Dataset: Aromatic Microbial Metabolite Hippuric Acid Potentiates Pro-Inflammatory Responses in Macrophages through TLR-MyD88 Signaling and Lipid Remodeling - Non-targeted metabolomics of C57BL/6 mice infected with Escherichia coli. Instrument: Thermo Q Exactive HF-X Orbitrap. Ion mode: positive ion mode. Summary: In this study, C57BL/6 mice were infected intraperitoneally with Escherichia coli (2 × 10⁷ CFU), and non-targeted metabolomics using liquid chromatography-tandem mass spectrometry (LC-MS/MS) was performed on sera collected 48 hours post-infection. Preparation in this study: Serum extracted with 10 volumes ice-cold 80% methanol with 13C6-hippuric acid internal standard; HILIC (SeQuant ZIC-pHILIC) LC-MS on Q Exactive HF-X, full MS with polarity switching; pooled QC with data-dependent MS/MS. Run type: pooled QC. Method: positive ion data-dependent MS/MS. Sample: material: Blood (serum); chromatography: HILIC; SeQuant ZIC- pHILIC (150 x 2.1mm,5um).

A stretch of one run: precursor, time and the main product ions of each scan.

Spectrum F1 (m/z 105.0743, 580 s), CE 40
{"ions": {"60.045": 898, "77.039": 294, "79.054": 545, "95.049": 999, "103.055": 392}}

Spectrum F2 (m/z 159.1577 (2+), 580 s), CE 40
{"ions": {"70.065": 999, "113.071": 780, "114.055": 186, "115.087": 101}}

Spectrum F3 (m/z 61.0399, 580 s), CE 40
{"ions": {"60.669": 11, "61.040": 999}}

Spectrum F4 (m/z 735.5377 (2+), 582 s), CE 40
{"ions": {"102.055": 47, "103.054": 117, "110.072": 266, "112.088": 73, "115.087": 53, "120.081": 999, "121.084": 85, "129.103": 358, "130.066": 87, "132.081": 92, "136.077": 140, "159.092": 185, "177.103": 159, "850.957": 55}}

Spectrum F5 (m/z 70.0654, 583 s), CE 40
{"ions": {"68.050": 18, "70.065": 999}}

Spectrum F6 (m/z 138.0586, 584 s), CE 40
{"ions": {"68.050": 494, "76.031": 749, "91.050": 723, "138.056": 999}}

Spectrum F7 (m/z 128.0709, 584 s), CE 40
{"ions": {"55.055": 136, "82.065": 999, "128.071": 658}}

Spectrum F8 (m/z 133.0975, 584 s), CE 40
{"ions": {"70.065": 513, "74.024": 999, "88.040": 428, "105.070": 795, "116.071": 419, "133.101": 779}}

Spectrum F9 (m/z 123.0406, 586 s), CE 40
{"ions": {"53.938": 179, "81.070": 999, "95.086": 236, "100.025": 498}}

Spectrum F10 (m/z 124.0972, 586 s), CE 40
{"ions": {"66.984": 609, "96.044": 999, "112.039": 785}}

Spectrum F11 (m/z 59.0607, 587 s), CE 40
{"ions": {"51.952": 6, "59.061": 999}}

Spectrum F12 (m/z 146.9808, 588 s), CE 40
{"ions": {"84.045": 999, "123.964": 339, "130.050": 700}}

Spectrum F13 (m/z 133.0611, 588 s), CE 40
{"ions": {"54.431": 344, "74.024": 730, "84.688": 357, "105.070": 999}}

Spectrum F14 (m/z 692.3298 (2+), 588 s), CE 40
{"ions": {"101.071": 45, "103.054": 113, "110.072": 281, "112.087": 46, "120.081": 999, "121.085": 99, "129.103": 303, "130.066": 105, "132.081": 78, "136.076": 165, "155.082": 48, "159.092": 217, "177.102": 145, "207.113": 60}}

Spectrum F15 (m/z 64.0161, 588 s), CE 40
{"ions": {"58.792": 999}}

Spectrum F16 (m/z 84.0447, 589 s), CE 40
{"ions": {"56.050": 288, "84.045": 999}}

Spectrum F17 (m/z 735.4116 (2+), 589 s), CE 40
{"ions": {"103.054": 99, "110.072": 279, "115.087": 43, "120.081": 999, "121.084": 51, "129.103": 296, "130.065": 109, "132.081": 63, "136.076": 138, "155.081": 42, "159.092": 218, "177.102": 162, "207.113": 58, "805.310": 52}}

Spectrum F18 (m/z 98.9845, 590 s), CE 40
{"ions": {"59.898": 14, "80.974": 19, "81.045": 16, "82.029": 30, "98.984": 999}}

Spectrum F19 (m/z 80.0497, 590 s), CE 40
{"ions": {"53.039": 20, "80.050": 999}}

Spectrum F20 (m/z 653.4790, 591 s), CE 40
{"ions": {"558.282": 947, "558.489": 441, "580.693": 999, "580.892": 523, "584.292": 431, "607.096": 457, "621.303": 673, "630.100": 519, "633.930": 466, "640.808": 382, "645.096": 793, "648.876": 378, "651.430": 790}}

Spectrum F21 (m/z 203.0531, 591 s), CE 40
{"ions": {"72.081": 189, "83.013": 165, "84.081": 339, "97.028": 142, "103.095": 139, "112.112": 194, "129.139": 185, "140.071": 126, "142.992": 93, "161.097": 130, "161.131": 114, "193.011": 91, "196.135": 111, "203.053": 999}}

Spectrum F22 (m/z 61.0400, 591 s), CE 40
{"ions": {"61.040": 999}}

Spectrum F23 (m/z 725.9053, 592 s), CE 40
{"ions": {"571.683": 385, "634.682": 628, "636.437": 696, "636.554": 999, "694.080": 432, "707.330": 415, "713.598": 389, "723.409": 501}}

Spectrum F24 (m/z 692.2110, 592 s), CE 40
{"ions": {"558.280": 581, "558.484": 703, "584.289": 630, "621.316": 559, "635.818": 616, "635.939": 816, "636.061": 999, "636.184": 727, "636.311": 739, "660.318": 565, "671.323": 529, "689.153": 646}}

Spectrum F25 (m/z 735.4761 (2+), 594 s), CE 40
{"ions": {"103.055": 113, "110.072": 311, "112.087": 54, "120.081": 999, "121.085": 89, "129.103": 289, "130.066": 113, "132.081": 82, "136.076": 139, "159.092": 239, "177.103": 152, "207.113": 55}}

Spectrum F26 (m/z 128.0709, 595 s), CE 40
{"ions": {"55.055": 163, "69.070": 183, "76.895": 160, "82.065": 999, "128.071": 876}}

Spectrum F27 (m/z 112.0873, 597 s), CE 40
{"ions": {"70.066": 283, "92.891": 173, "95.061": 999, "102.097": 165, "112.088": 306}}

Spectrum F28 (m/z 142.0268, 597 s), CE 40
{"ions": {"61.450": 999, "65.235": 825}}

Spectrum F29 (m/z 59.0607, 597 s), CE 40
{"ions": {"59.061": 999}}

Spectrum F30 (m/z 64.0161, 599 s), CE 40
{"ions": {"54.556": 991, "60.429": 999}}
